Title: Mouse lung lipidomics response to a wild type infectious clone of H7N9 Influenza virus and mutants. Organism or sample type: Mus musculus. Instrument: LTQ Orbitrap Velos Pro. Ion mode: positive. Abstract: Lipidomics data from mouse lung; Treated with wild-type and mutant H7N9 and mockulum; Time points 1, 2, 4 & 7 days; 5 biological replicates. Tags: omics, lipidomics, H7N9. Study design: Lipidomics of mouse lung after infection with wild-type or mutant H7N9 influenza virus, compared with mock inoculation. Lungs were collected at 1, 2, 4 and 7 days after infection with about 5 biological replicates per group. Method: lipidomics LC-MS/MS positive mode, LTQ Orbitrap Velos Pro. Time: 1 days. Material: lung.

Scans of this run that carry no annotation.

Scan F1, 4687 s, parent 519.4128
big peaks [>50%]: 501.4602
mid-size peaks [15-50%]: 459.4352, 461.1865, 502.4972
small peaks [<15%]: 195.1024, 237.1627, 253.1323, 255.1721, 267.2340, 277.1724, 280.9448, 313.2436, 327.2354, 371.2497, 387.3693, 403.3249, 420.3271, 431.4990, 443.3273, 445.2976, 458.5449, 462.3610, 473.3965, 474.4459, 483.4994, 500.3940, 503.2731, 510.6673

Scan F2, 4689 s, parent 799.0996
big peaks [>50%]: 739.6171, 780.7921, 781.7513
mid-size peaks [15-50%]: 183.9872, 429.1593, 605.2044, 657.6932, 740.6405, 741.5881, 763.7808
small peaks [<15%]: 411.1073, 524.5636, 525.5612, 547.3939, 613.6002, 655.9238, 658.6315, 669.4738, 682.4680, 687.2987, 711.7583, 725.3286, 727.7826, 737.6472, 753.7859, 755.7738, 757.8314, 782.8510

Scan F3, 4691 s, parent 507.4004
big peaks [>50%]: 462.3805, 489.4908
small peaks [<15%]: 197.1186, 225.0953, 253.0346, 321.2805, 335.2606, 349.2886, 359.3492, 375.2844, 391.3060, 407.3275, 419.3220, 431.5158, 433.4465, 446.7125, 447.4634, 448.3768, 449.4951, 450.1639, 461.3993, 463.4101, 471.5243, 472.2962, 477.3351, 488.5298, 490.3940, 498.3698

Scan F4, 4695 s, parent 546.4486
big peaks [>50%]: 447.3197
mid-size peaks [15-50%]: 529.4776
small peaks [<15%]: 156.1963, 447.9499, 486.1643, 488.3988, 501.6909, 510.3568, 511.3701, 528.3893

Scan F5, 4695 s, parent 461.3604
big peaks [>50%]: 149.0225
small peaks [<15%]: 90.0190, 100.1119, 101.1154, 111.1335, 139.8475, 183.2043, 192.1679, 195.0346, 209.1909, 237.8717, 255.1166, 361.4436, 387.1706, 389.2519, 451.8427

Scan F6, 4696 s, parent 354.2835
big peaks [>50%]: 103.0807, 175.0547
mid-size peaks [15-50%]: 337.2805
small peaks [<15%]: 118.9832, 163.1672, 335.3710

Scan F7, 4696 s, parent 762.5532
big peaks [>50%]: 100.1117, 184.0723
mid-size peaks [15-50%]: 495.2635
small peaks [<15%]: 124.9991, 185.0762, 439.2001, 551.3251, 607.3892

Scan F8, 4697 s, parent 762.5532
big peaks [>50%]: 663.4829
small peaks [<15%]: 184.0504, 185.0255, 577.5951, 607.4226, 662.7086, 664.6078, 702.5415, 704.0858, 726.9241, 743.6776, 744.6704, 745.7305

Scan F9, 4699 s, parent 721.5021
big peaks [>50%]: 184.0725
small peaks [<15%]: 93.0392, 95.0082, 95.0856, 100.1115, 104.0381, 130.9290, 145.9325, 185.0764, 249.0602, 254.8416, 264.1908, 348.4033, 445.9198, 467.7543, 534.8095, 656.9326

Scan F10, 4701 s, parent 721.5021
big peaks [>50%]: 661.5197, 703.6960
mid-size peaks [15-50%]: 184.0873, 517.4152, 533.5497, 623.8325, 663.5200, 675.6385, 676.9666, 685.4949, 702.9078
small peaks [<15%]: 209.1869, 239.2640, 435.3710, 477.4913, 547.4094, 589.5403, 590.6348, 591.4342, 603.4681, 605.5137, 607.4666, 633.5927, 662.7748, 664.4760, 677.7736, 687.3969, 704.7065

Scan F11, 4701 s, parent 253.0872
big peaks [>50%]: 168.9831
mid-size peaks [15-50%]: 108.9261, 132.9623, 211.0297
small peaks [<15%]: 95.0852, 98.9837, 100.1117, 109.1008, 116.9676, 121.1005, 123.0797, 126.9366, 137.1319, 149.1315, 150.9545, 150.9727, 179.0678, 193.0023, 193.0194, 193.1223, 195.0351, 195.1000, 207.2087, 211.1523, 217.1574, 217.1933, 235.1449, 235.1666

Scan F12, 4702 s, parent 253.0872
big peaks [>50%]: 210.9853, 235.1575
mid-size peaks [15-50%]: 194.9953
small peaks [<15%]: 109.1463, 123.1019, 125.1552, 132.9646, 141.1086, 147.0185, 149.0834, 153.0805, 165.0491, 169.0267, 174.9911, 177.1392, 179.1012, 181.1201, 183.1169, 189.1415, 192.9634, 195.7848, 197.1729, 207.1640, 208.0161, 209.9010, 217.1833, 225.1871, 236.1967

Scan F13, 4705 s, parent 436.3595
big peaks [>50%]: 100.0755, 391.3145
mid-size peaks [15-50%]: 418.3869
small peaks [<15%]: 113.1250, 123.0982, 211.1284, 213.0410, 267.0912, 276.3309, 279.2235, 306.2760, 322.8219, 323.9968, 324.9093, 337.2515, 348.4312, 374.4235, 376.1566, 378.3025, 379.2609, 380.3280, 389.4782, 393.3141, 394.3803, 400.3804, 401.2780, 417.3734, 419.3316

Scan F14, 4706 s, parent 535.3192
big peaks [>50%]: 517.4990
mid-size peaks [15-50%]: 475.2384, 477.1324
small peaks [<15%]: 123.1383, 309.2603, 329.1554, 375.1644, 387.2267, 405.3066, 419.4409, 436.4051, 447.4104, 448.3687, 459.2762, 461.3635, 471.4774, 478.3258, 479.5045, 489.4695, 490.4820, 491.4294, 492.5188, 493.4142, 499.4616, 506.5310, 516.5925, 518.5122, 527.1109

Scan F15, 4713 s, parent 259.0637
big peaks [>50%]: 217.1356, 241.1399, 242.1964
mid-size peaks [15-50%]: 199.0991, 203.1977, 213.1300
small peaks [<15%]: 99.0905, 107.0158, 109.1024, 116.9514, 119.1169, 127.1239, 129.1286, 146.9294, 161.1855, 185.2347, 187.2024, 189.1267, 199.7993, 201.0323, 202.1007, 215.2693, 223.1951, 224.1892, 227.2786, 229.1379, 230.2752, 240.1957

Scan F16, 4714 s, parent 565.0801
big peaks [>50%]: 371.1356, 546.5623, 547.4699
mid-size peaks [15-50%]: 477.2457, 505.4490, 548.4952
small peaks [<15%]: 281.2778, 321.3257, 327.2676, 335.4081, 337.3141, 359.2755, 425.2114, 427.4280, 435.3371, 447.3732, 471.3519, 489.2475, 491.4539, 504.5714, 506.3891, 507.3564, 508.5432, 519.3795, 520.3110, 528.5717, 529.6415, 536.5452

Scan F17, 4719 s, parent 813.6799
big peaks [>50%]: 183.9769
mid-size peaks [15-50%]: 628.6573, 795.8077
small peaks [<15%]: 512.4869, 606.6443, 607.6284, 619.0953, 627.6013, 631.0950, 651.5673, 673.6589, 674.9873, 715.7572, 726.6613, 728.4838, 737.7279, 739.8473, 750.7848, 751.7484, 753.6360, 754.8478, 755.7047, 757.9030, 769.6097, 777.9230, 795.0470, 796.8259

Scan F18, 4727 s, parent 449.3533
big peaks [>50%]: 141.0617, 142.0908, 290.1545, 291.1527, 431.3716
mid-size peaks [15-50%]: 289.2131, 308.1525, 309.2358, 389.2763
small peaks [<15%]: 86.0692, 143.0730, 148.9181, 150.0369, 151.1103, 209.2065, 293.3355, 307.2302, 361.2630, 375.2197, 387.3590, 391.3332, 403.4381, 407.0589, 413.3721, 421.5022, 430.4278, 432.4053, 433.2299

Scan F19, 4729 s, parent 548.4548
big peaks [>50%]: 449.4385, 530.5193
mid-size peaks [15-50%]: 306.1411, 448.4549, 475.5230, 488.4427, 490.4512, 512.4874, 513.3573, 529.7948, 531.4546
small peaks [<15%]: 212.9526, 270.1200, 305.2636, 341.3145, 380.3825, 418.3795, 454.2768, 460.4979, 474.4832, 486.5404, 489.7858, 491.2684, 492.6689, 493.4468, 502.7267, 503.5496, 532.1553

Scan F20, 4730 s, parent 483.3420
big peaks [>50%]: 465.3105, 466.3422
mid-size peaks [15-50%]: 329.1785, 343.2230, 423.3296, 425.1407, 441.2815, 447.4240
small peaks [<15%]: 209.0581, 227.1483, 239.1761, 259.0907, 269.1436, 277.2867, 279.2365, 295.3404, 297.0749, 309.2218, 311.2675, 325.2919, 351.2021, 384.2240, 395.2907, 409.3423, 427.3278, 437.5014, 438.4537, 475.0578

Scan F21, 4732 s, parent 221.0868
big peaks [>50%]: 118.9832, 221.0867
mid-size peaks [15-50%]: 161.0298
small peaks [<15%]: 90.9520, 102.9520, 104.9676, 116.9676, 132.9987, 136.9937, 160.9259, 175.1107, 179.0404, 179.1048, 203.1047, 203.1778

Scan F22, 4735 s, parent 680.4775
big peaks [>50%]: 662.5085
mid-size peaks [15-50%]: 624.3483, 663.4658
small peaks [<15%]: 462.1893, 487.0473, 550.4119, 563.4148, 568.3358, 592.5169, 595.3035, 603.5340, 604.5190, 605.4736, 606.4869, 607.4428, 608.4990, 617.6854, 620.0631, 620.8920, 621.9705, 622.8172, 627.0746, 634.5782, 635.5822, 644.7181, 645.5793, 649.5237, 671.5530

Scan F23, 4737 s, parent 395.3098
big peaks [>50%]: 377.2580
mid-size peaks [15-50%]: 335.2069, 359.2861, 378.2413
small peaks [<15%]: 97.0788, 109.1211, 123.0618, 137.1468, 138.9682, 151.0572, 165.1037, 179.1501, 193.1352, 207.1947, 220.9354, 233.1480, 235.2049, 253.1588, 263.1262, 265.1162, 293.3073, 295.1242, 307.1462, 321.2291, 337.1673, 349.3051, 353.2163, 360.1452

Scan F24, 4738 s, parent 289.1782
big peaks [>50%]: 172.9706, 174.9136
mid-size peaks [15-50%]: 106.0858, 116.9085, 228.2027, 229.0328, 289.1751
small peaks [<15%]: 95.0849, 98.9835, 107.0891, 109.1008, 130.9245, 132.9035, 140.1562, 144.9398, 162.9730, 173.9712, 174.9461, 174.9693, 177.0664, 179.0706, 190.9816, 224.9626, 227.1989, 232.9921, 271.1670, 271.2025, 271.2411

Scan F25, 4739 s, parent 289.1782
big peaks [>50%]: 271.2193, 272.1850
mid-size peaks [15-50%]: 106.0698, 227.0481, 229.1094
small peaks [<15%]: 112.1163, 134.9493, 137.0389, 165.1920, 175.0415, 177.1414, 183.0977, 187.1460, 189.1076, 191.1191, 205.1784, 211.0566, 217.1428, 219.1878, 225.1365, 230.0626, 231.0857, 232.1732, 233.1567, 243.2170, 247.0714, 253.1710, 261.0952

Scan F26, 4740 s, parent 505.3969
big peaks [>50%]: 487.4554
mid-size peaks [15-50%]: 445.4440, 447.0991, 469.3564, 488.4393
small peaks [<15%]: 165.1589, 211.0823, 265.2710, 282.2828, 283.1404, 299.2059, 326.1967, 345.1548, 362.8223, 394.1855, 405.4313, 411.2750, 417.3937, 429.4831, 431.4847, 441.1842, 449.4041, 459.7637, 460.4005, 470.3864, 477.4147, 486.7846, 497.4593

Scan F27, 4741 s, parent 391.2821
big peaks [>50%]: 148.9136, 279.0677
mid-size peaks [15-50%]: 113.0435, 166.9450, 261.0491
small peaks [<15%]: 141.0940, 233.0922, 260.2671, 289.1613, 331.1586, 333.1233, 345.3185, 349.2719, 373.2307, 374.2124

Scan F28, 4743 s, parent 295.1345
big peaks [>50%]: 237.0383, 277.1684
small peaks [<15%]: 109.0616, 121.0956, 123.0885, 135.1286, 137.0701, 149.1294, 151.0710, 153.1712, 156.9438, 177.0837, 179.1070, 181.0954, 183.0040, 193.1076, 207.1355, 221.1718, 234.9562, 235.9054, 238.0332, 239.1100, 249.1539, 253.2039, 259.1918, 263.2733, 267.1436, 278.1636

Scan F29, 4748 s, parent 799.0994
big peaks [>50%]: 184.0725, 429.0641
mid-size peaks [15-50%]: 100.1117
small peaks [<15%]: 104.0798, 140.1705, 176.0727, 239.1249, 267.1223, 297.0561, 304.0668, 314.9216, 321.7783, 341.7860, 343.9037, 427.0694, 428.0664, 455.0402, 582.2700, 587.6598, 620.0797, 643.1317, 700.9974, 715.5389

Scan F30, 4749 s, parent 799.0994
big peaks [>50%]: 739.7365, 780.7012, 781.7545
mid-size peaks [15-50%]: 184.0435, 429.1036, 605.2911, 740.8555, 755.7137, 756.8425, 763.7484
small peaks [<15%]: 524.5045, 525.3979, 537.2782, 587.4812, 593.6423, 604.4859, 657.7576, 658.8398, 669.5181, 683.7263, 710.8057, 711.7853, 725.6672, 737.7424, 738.7648, 753.7490, 754.9944, 762.6819

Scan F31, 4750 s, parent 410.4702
big peaks [>50%]: 216.9718, 392.3433, 393.2842
mid-size peaks [15-50%]: 350.1777
small peaks [<15%]: 123.0749, 137.1064, 164.1370, 180.8284, 237.2239, 280.3047, 292.0732, 294.8757, 311.2348, 322.2366, 323.3103, 336.3212, 348.3202, 351.3047, 352.3104, 353.1899, 364.3723, 365.2249, 366.4039, 369.2196, 374.3114, 375.3167, 376.3175, 394.4428

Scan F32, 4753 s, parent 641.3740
big peaks [>50%]: 623.5366
mid-size peaks [15-50%]: 194.9631, 283.2408, 567.3996, 581.4941, 583.2570, 622.6423, 624.5819
small peaks [<15%]: 197.1216, 255.3214, 284.2280, 311.2897, 323.1929, 327.3214, 333.2983, 413.2899, 419.3649, 423.3310, 425.2684, 467.3198, 469.4460, 495.4575, 511.3395, 542.6322, 569.3708, 580.6486, 605.5187, 606.4514

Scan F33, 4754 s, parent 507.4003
big peaks [>50%]: 462.4234, 489.4445
mid-size peaks [15-50%]: 450.1260, 461.5601
small peaks [<15%]: 137.0640, 195.1503, 225.1063, 253.0929, 321.2943, 333.2552, 335.2366, 389.4362, 395.3440, 415.4046, 419.4232, 431.4420, 433.4214, 443.4431, 445.4630, 447.3657, 448.3778, 449.4641, 463.4970, 465.6903, 471.4981, 472.3164, 488.4242, 490.4563

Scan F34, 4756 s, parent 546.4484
big peaks [>50%]: 447.2960
mid-size peaks [15-50%]: 529.5145
small peaks [<15%]: 153.0185, 278.2491, 289.2029, 383.2597, 432.3952, 448.0697, 483.5556, 486.4546, 487.3856, 488.2841, 504.5075, 510.4982, 511.5502, 514.7831, 527.5752, 528.6041

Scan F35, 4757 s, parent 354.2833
big peaks [>50%]: 103.0459, 175.0228
mid-size peaks [15-50%]: 337.2102
small peaks [<15%]: 175.7913, 335.3547, 336.3969

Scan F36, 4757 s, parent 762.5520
big peaks [>50%]: 100.1118, 184.0724
mid-size peaks [15-50%]: 495.2636
small peaks [<15%]: 124.9992, 185.0762, 439.2022, 551.3258, 607.3909

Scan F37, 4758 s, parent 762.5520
big peaks [>50%]: 663.4763
mid-size peaks [15-50%]: 183.9787
small peaks [<15%]: 577.5992, 607.4317, 664.3376, 702.1194, 727.6741, 743.9016, 744.6909, 745.6527

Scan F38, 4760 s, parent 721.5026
big peaks [>50%]: 184.0724
small peaks [<15%]: 100.1118, 123.0721, 126.9871, 167.2123, 168.9089, 179.1932, 184.8286, 185.0759, 195.9281, 239.0131, 366.1608, 369.1758, 524.3214, 546.8019, 585.2772

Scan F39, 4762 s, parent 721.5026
big peaks [>50%]: 661.6432, 703.6060
mid-size peaks [15-50%]: 184.0571, 633.4480, 647.5438, 663.6379, 677.3823
small peaks [<15%]: 385.3273, 485.4146, 489.3587, 533.4545, 547.3507, 551.5129, 575.3414, 589.4812, 591.3912, 601.7432, 622.5664, 623.6351, 645.4473, 659.7957, 662.8265, 664.6509, 665.5217, 675.8832, 685.6495, 702.9058, 704.7037

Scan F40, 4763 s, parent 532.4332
big peaks [>50%]: 514.5157, 515.4112
mid-size peaks [15-50%]: 433.4606, 472.3002
small peaks [<15%]: 139.0964, 181.2015, 193.1510, 304.3340, 321.3143, 327.3996, 388.2646, 403.3235, 427.3500, 430.7641, 444.4161, 469.4357, 470.5266, 474.4007, 475.5043, 486.4956, 487.4429, 496.4173, 497.4189, 498.4083, 513.5675, 516.2658, 523.6058, 524.4733

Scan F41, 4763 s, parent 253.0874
big peaks [>50%]: 108.9262, 168.9833
mid-size peaks [15-50%]: 132.9624, 211.0299
small peaks [<15%]: 95.0854, 100.1118, 107.0853, 109.1009, 116.9676, 121.1009, 123.0800, 123.1160, 126.9367, 137.0956, 149.1320, 150.9730, 177.1268, 179.0669, 193.0191, 193.1590, 195.0349, 195.0997, 211.1526, 217.1580, 217.1950, 235.1287, 235.1446, 235.1663

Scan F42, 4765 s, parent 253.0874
big peaks [>50%]: 211.0223, 235.1304
mid-size peaks [15-50%]: 193.0700, 195.0417
small peaks [<15%]: 99.0853, 109.0997, 111.0949, 121.1339, 123.0816, 125.1462, 139.1248, 141.1236, 147.0540, 153.1084, 161.1403, 168.9901, 175.1656, 177.1731, 179.1431, 181.0804, 189.2018, 197.1845, 207.2489, 209.2637, 211.7577, 217.1404, 225.2788, 236.1859

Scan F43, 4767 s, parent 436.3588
big peaks [>50%]: 100.0545, 391.2675
mid-size peaks [15-50%]: 418.3178
small peaks [<15%]: 97.0947, 113.1227, 123.0182, 149.0202, 165.1824, 175.0824, 322.1864, 322.9518, 324.0344, 324.9752, 337.2262, 348.3026, 351.2343, 373.2456, 376.2825, 377.2138, 378.2937, 380.0993, 381.2719, 392.2294, 394.4050, 400.4810, 408.3528, 417.3435, 419.3369

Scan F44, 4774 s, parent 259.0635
big peaks [>50%]: 241.0451
mid-size peaks [15-50%]: 147.1194, 157.0346, 163.0135, 201.1326, 217.1870, 227.2383, 242.1177
small peaks [<15%]: 113.0306, 123.1019, 134.9609, 143.1246, 171.1332, 173.0822, 175.2268, 177.1603, 181.0481, 183.1476, 185.1799, 189.1114, 197.2095, 200.2483, 202.0927, 203.2511, 213.2409, 214.1549, 217.8392, 231.2418

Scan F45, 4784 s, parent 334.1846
big peaks [>50%]: 316.2479, 317.1464
mid-size peaks [15-50%]: 101.0648, 111.0840, 113.0174, 115.1194, 149.0658, 166.9401, 171.0407, 204.1426, 267.2131, 274.1403, 289.1990, 299.2030
small peaks [<15%]: 109.1143, 123.0738, 131.0917, 155.1121, 169.0822, 179.1856, 257.1876, 276.1851, 277.1509, 290.3245, 291.2892, 292.2230, 304.0115, 306.2263

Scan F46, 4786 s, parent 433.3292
big peaks [>50%]: 127.0572, 141.0556, 275.0401, 289.0638
mid-size peaks [15-50%]: 85.1078, 99.0862, 148.9793, 293.0894, 307.1089, 320.8923, 322.8551, 415.3300
small peaks [<15%]: 123.0383, 166.9666, 209.0443, 210.9367, 238.9807, 303.2444, 318.9092, 322.0021, 323.9595, 345.1134, 373.2304, 375.2130, 376.9820, 414.3652, 416.2912, 424.8058

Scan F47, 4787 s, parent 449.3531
big peaks [>50%]: 449.3560
small peaks [<15%]: 95.0851, 97.1010, 100.1118, 104.9898, 109.1007, 111.1160, 113.1088, 121.1006, 123.0414, 123.1167, 144.9580, 149.0228, 150.0257, 242.8457, 253.8042, 328.8363, 389.2350, 431.3177

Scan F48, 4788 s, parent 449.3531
big peaks [>50%]: 141.0864, 142.1044, 290.1665, 291.1490, 431.4060
mid-size peaks [15-50%]: 99.1080, 143.1780, 289.1732, 308.2544, 309.2017, 389.3145, 391.3302
small peaks [<15%]: 100.1277, 148.9941, 279.2972, 307.2438, 347.2970, 349.1897, 361.3797, 387.3944, 393.2422, 403.3630, 405.3122, 407.2967, 413.4065, 430.3960, 432.4576, 433.2181

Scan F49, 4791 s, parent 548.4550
big peaks [>50%]: 530.4785, 531.3503
mid-size peaks [15-50%]: 306.1347, 449.4112, 475.4279, 488.4755, 490.4200, 513.4260, 529.8755
small peaks [<15%]: 305.2155, 417.4030, 418.2884, 448.4288, 453.0486, 460.1872, 462.8780, 474.4177, 485.5163, 486.4967, 489.7447, 491.1672, 492.3489, 493.3318, 502.7183, 503.4223, 504.5395, 512.6582, 531.9826

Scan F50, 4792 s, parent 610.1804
big peaks [>50%]: 355.0681
mid-size peaks [15-50%]: 149.0441, 221.0831, 281.0497, 285.0082, 299.0604
small peaks [<15%]: 100.1117, 147.0656, 167.0547, 225.0421, 239.0939, 255.2304, 266.9978, 268.9758, 283.2618, 311.2918, 326.9647, 341.0138, 344.9747, 359.0265, 373.0763, 400.9825, 415.0350, 418.9930, 489.0518

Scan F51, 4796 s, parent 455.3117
big peaks [>50%]: 437.3461, 438.3444
mid-size peaks [15-50%]: 209.1145, 267.1606, 315.2206, 325.2241, 329.2534, 381.2467, 395.2858, 397.2234
small peaks [<15%]: 100.0760, 207.1306, 223.1443, 235.1916, 253.1159, 255.2115, 281.1291, 323.2428, 341.3439, 352.3507, 367.2572, 383.2602, 399.2746, 409.4037, 410.3223, 413.4174, 420.3418, 436.4145
